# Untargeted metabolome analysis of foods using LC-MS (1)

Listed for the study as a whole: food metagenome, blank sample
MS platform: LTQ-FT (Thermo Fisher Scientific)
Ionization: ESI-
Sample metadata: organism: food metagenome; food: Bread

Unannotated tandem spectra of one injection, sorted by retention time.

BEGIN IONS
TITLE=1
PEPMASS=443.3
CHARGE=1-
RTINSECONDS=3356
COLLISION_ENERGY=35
379.3 8
397.4 100
END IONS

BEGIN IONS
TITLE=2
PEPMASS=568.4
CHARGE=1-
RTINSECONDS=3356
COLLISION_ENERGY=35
508.4 100
531.9 8
END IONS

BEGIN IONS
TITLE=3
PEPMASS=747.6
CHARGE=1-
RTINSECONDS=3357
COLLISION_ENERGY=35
416.2 2
633.5 2
685.9 2
687.8 18
688.7 100
694.5 3
702.5 4
704.3 3
712.1 9
730.4 2
END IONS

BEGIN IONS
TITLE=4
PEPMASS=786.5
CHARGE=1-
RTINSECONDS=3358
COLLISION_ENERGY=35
281.4 4
283.4 6
415.3 3
417.3 9
419.4 10
699.4 100
END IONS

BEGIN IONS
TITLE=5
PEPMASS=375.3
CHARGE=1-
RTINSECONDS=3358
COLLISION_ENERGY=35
129.0 4
164.0 11
196.1 15
208.0 4
225.2 100
227.2 15
237.2 69
239.0 3
243.3 9
245.2 66
250.2 8
271.3 9
274.2 4
284.0 3
288.2 14
301.6 3
302.2 68
331.3 3
337.1 7
346.4 16
357.3 13
358.4 9
END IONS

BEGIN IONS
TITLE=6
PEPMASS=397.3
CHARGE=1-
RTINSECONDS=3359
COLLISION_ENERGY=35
259.3 68
265.3 5
275.1 3
379.3 100
END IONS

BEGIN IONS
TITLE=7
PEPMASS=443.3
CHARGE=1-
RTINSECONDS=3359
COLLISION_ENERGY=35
379.4 6
397.3 100
END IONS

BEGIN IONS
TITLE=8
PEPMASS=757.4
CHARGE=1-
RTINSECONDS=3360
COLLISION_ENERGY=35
299.1 11
415.4 9
431.0 25
493.2 25
520.1 8
581.3 17
582.5 27
597.3 25
616.2 27
628.5 22
657.4 16
669.2 10
675.3 23
710.9 12
713.4 15
718.8 11
721.1 12
725.3 9
729.6 17
731.9 44
739.1 100
740.8 16
END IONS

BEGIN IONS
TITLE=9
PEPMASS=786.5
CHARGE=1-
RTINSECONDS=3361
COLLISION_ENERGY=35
279.3 2
281.3 3
283.3 6
415.3 4
417.3 9
419.3 14
435.3 2
437.3 4
699.5 100
END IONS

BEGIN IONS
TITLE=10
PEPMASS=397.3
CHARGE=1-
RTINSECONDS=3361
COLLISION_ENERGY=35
259.2 78
265.3 4
379.3 100
END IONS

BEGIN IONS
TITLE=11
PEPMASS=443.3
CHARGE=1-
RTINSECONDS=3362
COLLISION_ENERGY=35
379.5 7
397.3 100
END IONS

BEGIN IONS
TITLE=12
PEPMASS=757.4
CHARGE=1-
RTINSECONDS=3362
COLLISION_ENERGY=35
356.0 19
482.5 37
527.4 25
564.0 21
584.4 16
595.3 30
608.9 44
610.0 56
637.7 13
685.1 69
691.7 91
694.7 27
697.5 12
699.7 47
703.0 33
711.4 14
713.2 57
715.6 48
720.9 100
727.4 23
739.8 77
742.5 16
END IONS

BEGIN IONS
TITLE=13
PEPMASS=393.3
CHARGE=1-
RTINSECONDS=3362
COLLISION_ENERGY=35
358.0 16
375.3 100
376.1 2
END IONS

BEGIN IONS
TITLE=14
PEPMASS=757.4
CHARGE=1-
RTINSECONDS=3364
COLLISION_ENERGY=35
290.2 25
374.6 26
400.7 19
475.5 59
559.3 18
581.5 16
597.0 27
599.5 39
635.1 33
658.6 25
660.9 27
661.6 30
670.8 16
696.8 88
697.7 100
699.3 40
701.3 17
702.0 28
713.3 70
720.0 21
738.7 14
743.6 55
END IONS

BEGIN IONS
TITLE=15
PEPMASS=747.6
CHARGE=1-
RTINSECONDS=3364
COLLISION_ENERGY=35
313.4 6
415.3 11
687.6 100
711.3 11
728.9 2
END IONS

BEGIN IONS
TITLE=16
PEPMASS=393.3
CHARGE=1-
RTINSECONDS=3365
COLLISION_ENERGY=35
349.1 2
358.2 11
375.3 100
END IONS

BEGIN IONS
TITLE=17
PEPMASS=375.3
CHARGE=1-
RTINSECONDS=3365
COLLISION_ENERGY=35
138.1 8
152.3 5
164.0 9
176.1 9
186.8 5
195.4 5
225.2 100
237.2 79
245.2 52
247.0 5
250.2 13
271.3 8
284.4 5
288.4 5
291.2 6
302.4 60
329.0 6
339.2 5
341.3 5
346.2 6
357.3 28
361.5 7
END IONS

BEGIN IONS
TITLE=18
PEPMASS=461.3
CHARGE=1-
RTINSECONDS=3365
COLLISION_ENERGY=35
171.1 3
211.1 7
229.2 18
293.4 7
311.3 12
313.4 9
329.3 100
330.4 3
361.3 10
426.1 3
443.3 6
END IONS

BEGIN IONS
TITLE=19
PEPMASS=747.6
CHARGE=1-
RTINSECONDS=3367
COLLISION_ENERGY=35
313.3 3
415.2 7
687.6 100
703.5 2
711.1 11
END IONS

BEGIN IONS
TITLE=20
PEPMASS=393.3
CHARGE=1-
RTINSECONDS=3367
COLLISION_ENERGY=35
347.1 3
357.7 4
358.3 6
375.3 100
376.0 2
END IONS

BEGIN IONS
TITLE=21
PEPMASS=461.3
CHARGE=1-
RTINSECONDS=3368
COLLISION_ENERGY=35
171.0 4
211.2 2
229.1 12
293.3 6
311.4 10
313.4 13
329.3 100
330.4 5
361.2 12
425.3 4
426.1 2
443.3 7
END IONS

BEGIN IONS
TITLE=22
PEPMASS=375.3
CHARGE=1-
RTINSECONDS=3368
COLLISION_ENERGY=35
129.1 6
164.1 7
196.2 13
208.2 6
225.1 91
227.2 15
237.2 77
243.2 9
245.2 100
250.3 5
271.3 13
274.2 10
288.2 20
301.4 8
302.3 81
329.2 7
338.2 11
339.0 9
346.4 17
347.3 5
357.3 30
358.3 9
END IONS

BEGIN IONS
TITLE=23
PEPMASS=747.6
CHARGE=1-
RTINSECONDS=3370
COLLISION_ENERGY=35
313.4 2
415.2 4
687.7 100
711.2 5
717.2 3
END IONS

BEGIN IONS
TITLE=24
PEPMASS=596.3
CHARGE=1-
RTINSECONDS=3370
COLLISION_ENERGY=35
536.3 100
550.4 7
END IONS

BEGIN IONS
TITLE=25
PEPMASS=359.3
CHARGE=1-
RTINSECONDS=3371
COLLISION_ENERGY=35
160.8 3
209.2 100
211.1 4
221.2 77
226.9 6
231.1 2
243.3 6
245.2 29
279.3 2
299.3 2
313.2 6
315.4 3
323.6 7
339.3 2
341.2 29
342.1 5
END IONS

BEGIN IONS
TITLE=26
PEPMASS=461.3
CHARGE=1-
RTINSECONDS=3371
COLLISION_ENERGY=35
211.2 3
229.2 15
239.2 2
293.3 18
311.4 10
313.3 11
329.3 100
361.2 8
390.0 3
415.3 11
417.3 5
418.0 4
425.5 5
426.2 3
443.2 11
END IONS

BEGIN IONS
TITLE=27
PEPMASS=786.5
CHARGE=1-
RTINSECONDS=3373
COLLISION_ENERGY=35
279.3 4
281.3 3
283.3 8
415.3 4
417.2 6
419.3 14
420.3 4
437.3 4
699.4 100
700.5 61
END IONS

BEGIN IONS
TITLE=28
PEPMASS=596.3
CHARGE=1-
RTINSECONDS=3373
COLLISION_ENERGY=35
465.4 4
535.4 5
536.4 100
550.5 11
END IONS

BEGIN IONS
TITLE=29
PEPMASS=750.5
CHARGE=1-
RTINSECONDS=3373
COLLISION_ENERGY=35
664.4 3
690.5 100
706.5 2
END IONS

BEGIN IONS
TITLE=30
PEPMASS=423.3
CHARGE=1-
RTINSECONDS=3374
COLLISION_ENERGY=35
267.3 2
359.4 60
363.1 4
377.0 100
379.1 3
385.8 15
387.2 6
388.1 13
405.3 10
406.0 3
409.2 2
423.1 2
END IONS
